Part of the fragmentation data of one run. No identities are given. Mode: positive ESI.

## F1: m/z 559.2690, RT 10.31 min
ProductMz: 557.371, 556.355, 495.298, 446.188, 445.188, 444.258, 444.186, 357.111, 356.114, 355.110
intensity: 34, 59, 63, 39, 127, 36, 369, 143, 398, 999

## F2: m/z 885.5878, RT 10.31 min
ProductMz: 885.583, 497.302, 496.305, 495.568, 495.299, 494.568, 415.266, 414.266, 413.268, 226.950
intensity: 72, 115, 398, 53, 999, 136, 53, 197, 354, 52

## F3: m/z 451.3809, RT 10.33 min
ProductMz: 451.378, 449.330, 413.264, 388.146, 349.202, 318.986, 299.276, 252.880, 238.159, 237.148
intensity: 999, 71, 297, 49, 55, 52, 46, 79, 46, 63

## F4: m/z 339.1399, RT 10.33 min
ProductMz: 321.314, 303.310, 294.212, 177.164, 164.148, 135.119, 125.096, 121.099, 114.088, 111.112
intensity: 999, 540, 402, 534, 289, 433, 314, 402, 339, 276

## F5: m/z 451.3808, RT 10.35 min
ProductMz: 451.375, 449.264, 413.269, 337.235, 277.172, 260.832, 237.110, 223.132, 181.088, 82.040
intensity: 999, 73, 183, 66, 63, 75, 83, 75, 75, 73

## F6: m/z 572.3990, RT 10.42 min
ProductMz: 569.434, 569.374, 460.264, 400.242, 288.124, 266.135, 249.146, 235.129, 221.120, 202.123
intensity: 458, 999, 458, 890, 774, 458, 470, 451, 851, 425

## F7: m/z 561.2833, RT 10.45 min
ProductMz: 559.377, 558.568, 445.190, 444.185, 357.110, 356.116, 355.109, 281.142, 162.939, 137.079
intensity: 170, 167, 234, 731, 79, 422, 999, 114, 83, 73

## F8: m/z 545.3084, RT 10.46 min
ProductMz: 543.382, 479.340, 429.211, 428.213, 341.138, 340.141, 339.134, 319.170, 306.901, 126.854
intensity: 104, 85, 70, 296, 127, 123, 999, 68, 70, 70

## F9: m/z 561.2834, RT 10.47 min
ProductMz: 561.276, 559.379, 558.560, 446.187, 445.190, 444.185, 357.111, 356.114, 355.110, 226.951
intensity: 60, 36, 29, 48, 134, 268, 109, 341, 999, 27

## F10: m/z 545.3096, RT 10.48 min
ProductMz: 543.368, 428.210, 413.184, 405.855, 340.139, 339.192, 339.135, 323.162, 223.185, 193.037
intensity: 122, 127, 85, 84, 197, 84, 999, 82, 84, 108

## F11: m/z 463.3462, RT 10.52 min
ProductMz: 461.329, 364.257, 363.251, 293.173, 249.146, 237.137, 236.138, 226.954, 203.103, 179.104
intensity: 360, 346, 386, 999, 533, 506, 366, 453, 346, 706

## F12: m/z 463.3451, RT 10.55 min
ProductMz: 460.285, 307.225, 293.174, 279.154, 251.154, 249.145, 237.144, 209.115, 179.105, 158.970
intensity: 675, 474, 999, 578, 578, 357, 344, 318, 363, 337

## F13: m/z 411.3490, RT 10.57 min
ProductMz: 411.343, 380.397, 372.164, 369.219, 345.792, 301.147, 238.195, 236.129, 189.007, 145.103
intensity: 999, 30, 39, 28, 31, 28, 32, 31, 29, 42

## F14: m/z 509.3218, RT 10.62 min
ProductMz: 509.315, 506.556, 472.130, 411.342, 309.174, 306.889, 249.145, 226.950, 194.069, 193.117
intensity: 999, 26, 26, 136, 32, 34, 32, 59, 25, 26

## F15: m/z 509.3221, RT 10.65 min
ProductMz: 509.315, 471.118, 414.768, 395.219, 309.163, 307.160, 306.895, 303.269, 226.950, 89.893
intensity: 999, 68, 75, 71, 65, 71, 146, 68, 112, 78

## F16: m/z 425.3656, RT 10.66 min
ProductMz: 425.360, 385.169, 338.374, 304.139, 240.094, 194.133, 191.166, 187.976, 163.114, 153.082
intensity: 999, 41, 40, 39, 39, 53, 38, 40, 40, 39

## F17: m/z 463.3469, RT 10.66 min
ProductMz: 461.286, 460.772, 351.247, 265.136, 251.159, 251.126, 226.956, 223.132, 179.108, 158.970
intensity: 508, 432, 415, 669, 415, 525, 999, 601, 449, 711

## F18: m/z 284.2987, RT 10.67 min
ProductMz: 282.287, 278.727, 261.902, 251.915, 97.105
intensity: 540, 999, 779, 839, 999

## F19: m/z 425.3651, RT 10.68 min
ProductMz: 375.817, 298.250, 287.126, 228.259, 207.142, 184.897
intensity: 999, 961, 864, 711, 711, 903

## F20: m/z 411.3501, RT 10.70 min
ProductMz: 411.346, 409.256, 371.158, 354.361, 346.992, 300.089, 282.320, 223.131, 223.096, 137.100
intensity: 999, 44, 96, 57, 44, 59, 56, 52, 44, 46

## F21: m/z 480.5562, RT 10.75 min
ProductMz: 449.296, 447.063, 441.125, 411.347, 293.175, 211.097, 209.092, 185.114, 149.071, 125.080
intensity: 495, 434, 454, 999, 474, 515, 575, 454, 505, 515

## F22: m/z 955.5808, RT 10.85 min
ProductMz: 955.574, 897.908, 821.855, 732.466, 466.534, 408.028, 362.921, 265.122, 226.950, 183.105
intensity: 999, 57, 56, 58, 141, 71, 91, 56, 157, 63

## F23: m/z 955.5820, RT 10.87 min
ProductMz: 955.569, 912.806, 867.278, 634.883, 567.899, 258.065, 243.934, 226.957, 163.109, 158.965
intensity: 999, 64, 58, 58, 70, 64, 62, 211, 88, 148

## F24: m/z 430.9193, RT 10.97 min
ProductMz: 429.327, 428.298, 331.256, 320.864, 303.226, 294.940, 252.878, 227.953, 226.951, 158.964
intensity: 39, 43, 52, 70, 45, 60, 45, 76, 999, 117

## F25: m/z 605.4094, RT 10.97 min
ProductMz: 603.452, 603.404, 494.281, 493.276, 381.155, 236.178, 207.070, 179.074, 167.068, 157.048
intensity: 488, 999, 311, 777, 471, 235, 217, 217, 222, 231

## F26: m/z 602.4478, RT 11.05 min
ProductMz: 602.439, 600.434, 546.391, 545.377, 433.251, 226.950, 225.076, 207.063, 179.070, 161.060
intensity: 624, 423, 304, 695, 301, 682, 999, 579, 472, 524

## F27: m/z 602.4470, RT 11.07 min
ProductMz: 602.440, 600.422, 545.386, 493.293, 430.918, 362.923, 226.951, 225.077, 207.066, 189.054
intensity: 999, 420, 142, 164, 155, 193, 538, 454, 310, 135

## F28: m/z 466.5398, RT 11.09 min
ProductMz: 466.537, 464.525, 463.355, 362.926, 357.178, 350.234, 280.169, 249.146, 226.952, 194.131
intensity: 999, 30, 31, 21, 21, 21, 22, 30, 25, 19

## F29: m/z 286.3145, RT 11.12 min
ProductMz: 286.311, 284.297, 243.888, 215.887, 97.102
intensity: 999, 213, 75, 84, 71

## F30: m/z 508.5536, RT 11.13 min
ProductMz: 506.575, 506.388, 505.320, 491.153, 438.271, 371.162, 320.367, 256.264, 254.288, 226.955
intensity: 454, 536, 490, 400, 400, 409, 472, 381, 699, 999

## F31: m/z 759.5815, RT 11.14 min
ProductMz: 759.575, 647.460, 624.862, 556.874, 535.326, 401.849, 226.950, 200.954, 185.115, 137.059
intensity: 999, 507, 109, 179, 153, 103, 472, 101, 107, 100

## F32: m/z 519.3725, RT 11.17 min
ProductMz: 519.368, 517.510, 517.353, 516.511, 489.962, 453.173, 278.090, 270.320, 194.136, 108.947
intensity: 999, 20, 8, 28, 8, 7, 8, 12, 7, 7

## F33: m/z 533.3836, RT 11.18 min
ProductMz: 533.383, 531.530, 531.478, 531.384, 530.358, 310.182, 285.155, 284.299, 226.950, 158.964
intensity: 613, 493, 340, 386, 433, 340, 320, 473, 999, 646

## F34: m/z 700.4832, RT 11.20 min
ProductMz: 700.475, 640.452, 498.900, 430.916, 362.928, 302.143, 292.163, 246.146, 226.952, 158.963
intensity: 999, 371, 290, 556, 216, 190, 167, 214, 781, 332

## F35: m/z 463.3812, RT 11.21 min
ProductMz: 460.289, 323.201, 306.192, 255.139, 249.140, 226.950, 223.129, 203.001, 158.966, 134.097
intensity: 674, 318, 364, 333, 341, 999, 341, 325, 596, 395

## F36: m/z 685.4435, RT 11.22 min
ProductMz: 685.434, 681.489, 519.368, 505.310, 498.919, 324.875, 306.129, 226.948, 224.060, 133.096
intensity: 999, 110, 99, 96, 88, 110, 107, 339, 85, 142

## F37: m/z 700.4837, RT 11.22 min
ProductMz: 700.474, 640.461, 529.330, 498.900, 477.281, 430.916, 320.151, 228.138, 226.951, 158.967
intensity: 999, 175, 157, 313, 152, 501, 159, 208, 730, 194

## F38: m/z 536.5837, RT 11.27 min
ProductMz: 536.576, 534.333, 533.362, 533.325, 494.527, 489.810, 350.747, 319.226, 284.293, 226.949
intensity: 999, 51, 45, 115, 42, 48, 43, 47, 141, 49

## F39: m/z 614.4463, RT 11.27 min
ProductMz: 614.438, 502.356, 502.314, 428.249, 416.249, 393.244, 390.182, 331.961, 298.918, 226.945
intensity: 999, 134, 351, 87, 89, 98, 200, 87, 93, 212

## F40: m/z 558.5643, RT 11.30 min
ProductMz: 558.559, 556.821, 555.337, 467.505, 390.329, 354.897, 338.345, 277.171, 221.067, 158.965
intensity: 999, 95, 116, 103, 91, 112, 91, 91, 97, 141

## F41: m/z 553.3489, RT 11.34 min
ProductMz: 551.636, 551.436, 550.618, 499.284, 498.280, 498.200, 497.277, 441.213, 385.150, 153.087
intensity: 28, 22, 64, 112, 386, 26, 999, 128, 24, 21

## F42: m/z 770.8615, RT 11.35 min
ProductMz: 702.857, 634.886, 566.885, 498.900, 430.910, 362.923, 293.958, 227.955, 226.951, 158.964
intensity: 112, 101, 201, 329, 548, 161, 112, 110, 999, 156

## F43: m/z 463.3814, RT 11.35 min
ProductMz: 461.294, 388.363, 381.294, 363.916, 323.679, 237.258, 226.951, 197.064, 158.962, 138.136
intensity: 607, 524, 809, 631, 607, 714, 738, 642, 999, 535

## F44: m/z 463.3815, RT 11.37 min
ProductMz: 463.376, 460.794, 460.307, 387.365, 382.293, 381.300, 305.280, 237.235, 226.950, 158.964
intensity: 999, 152, 167, 216, 167, 198, 175, 156, 418, 258

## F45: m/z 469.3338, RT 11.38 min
ProductMz: 469.329, 467.536, 467.292, 466.809, 466.533, 443.154, 319.128, 284.811, 195.105, 173.116
intensity: 774, 999, 89, 92, 940, 87, 96, 98, 113, 85

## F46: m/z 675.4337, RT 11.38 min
ProductMz: 675.426, 673.538, 673.475, 503.338, 371.793, 278.185, 277.181, 226.957, 155.076, 105.074
intensity: 999, 91, 123, 95, 93, 91, 108, 232, 104, 95

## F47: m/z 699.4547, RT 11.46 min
ProductMz: 699.463, 634.877, 498.903, 478.280, 477.281, 430.912, 375.260, 362.929, 226.952, 158.967
intensity: 117, 121, 170, 245, 326, 487, 113, 168, 999, 196

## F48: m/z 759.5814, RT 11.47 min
ProductMz: 756.673, 683.011, 648.459, 647.448, 535.327, 522.602, 517.311, 488.871, 430.910, 226.950
intensity: 609, 609, 599, 739, 969, 779, 599, 629, 649, 999

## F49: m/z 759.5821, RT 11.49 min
ProductMz: 759.576, 647.451, 534.197, 434.881, 420.798, 287.201, 226.950, 216.920, 141.065, 120.990
intensity: 999, 113, 91, 87, 89, 87, 129, 118, 93, 87

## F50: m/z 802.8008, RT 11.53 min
ProductMz: 735.494, 605.322, 566.884, 498.902, 430.917, 365.158, 362.927, 226.951, 166.097, 158.965
intensity: 130, 125, 136, 279, 160, 105, 198, 999, 123, 149

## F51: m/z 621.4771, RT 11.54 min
ProductMz: 621.469, 619.428, 619.384, 618.438, 533.383, 407.267, 340.358, 311.294, 226.951, 211.057
intensity: 999, 117, 130, 102, 83, 83, 86, 127, 125, 94

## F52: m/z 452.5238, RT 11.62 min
ProductMz: 452.519, 450.238, 385.177, 292.266, 291.266, 226.954, 219.168, 216.924, 183.099, 181.085
intensity: 999, 46, 36, 51, 324, 39, 36, 44, 195, 73

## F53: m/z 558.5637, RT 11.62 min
ProductMz: 556.579, 556.337, 556.070, 513.377, 354.796, 313.292, 294.951, 277.112, 266.185, 112.081
intensity: 912, 869, 869, 999, 869, 869, 912, 890, 977, 999

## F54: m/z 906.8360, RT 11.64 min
ProductMz: 903.562, 838.842, 771.871, 770.851, 702.861, 634.877, 566.895, 430.914, 362.925, 226.952
intensity: 146, 142, 116, 604, 299, 593, 411, 467, 584, 999

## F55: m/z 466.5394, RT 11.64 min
ProductMz: 466.533, 464.520, 463.302, 442.297, 427.212, 355.903, 318.009, 226.953, 197.977, 158.960
intensity: 999, 107, 73, 71, 77, 80, 77, 209, 75, 69

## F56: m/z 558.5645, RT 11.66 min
ProductMz: 558.558, 555.471, 420.884, 391.223, 352.894, 285.081, 268.161, 251.130, 226.950, 216.919
intensity: 999, 116, 75, 51, 87, 65, 51, 52, 114, 74

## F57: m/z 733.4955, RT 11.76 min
ProductMz: 733.486, 731.525, 673.462, 566.887, 430.915, 362.925, 294.944, 251.097, 226.951, 158.964
intensity: 999, 104, 99, 101, 375, 165, 72, 79, 500, 92

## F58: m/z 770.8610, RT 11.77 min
ProductMz: 634.873, 567.893, 566.894, 498.905, 430.915, 362.926, 295.867, 228.953, 226.952, 158.965
intensity: 117, 125, 325, 490, 197, 367, 110, 115, 999, 341

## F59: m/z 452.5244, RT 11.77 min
ProductMz: 452.518, 450.306, 430.130, 404.802, 383.272, 270.188, 258.286, 242.302, 225.230, 183.097
intensity: 999, 59, 76, 62, 58, 59, 57, 64, 62, 71

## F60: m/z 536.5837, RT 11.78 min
ProductMz: 536.579, 533.825, 533.329, 505.717, 483.529, 401.006, 354.298, 336.924, 334.243, 284.298
intensity: 999, 84, 101, 86, 126, 82, 86, 86, 79, 96

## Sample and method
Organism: Cyanobacteria
Acquired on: maXis
Preparation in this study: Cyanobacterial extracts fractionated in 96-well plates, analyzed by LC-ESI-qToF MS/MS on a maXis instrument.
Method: LC-ESI-qToF MS/MS, maXis
Study: Cyanobacteria
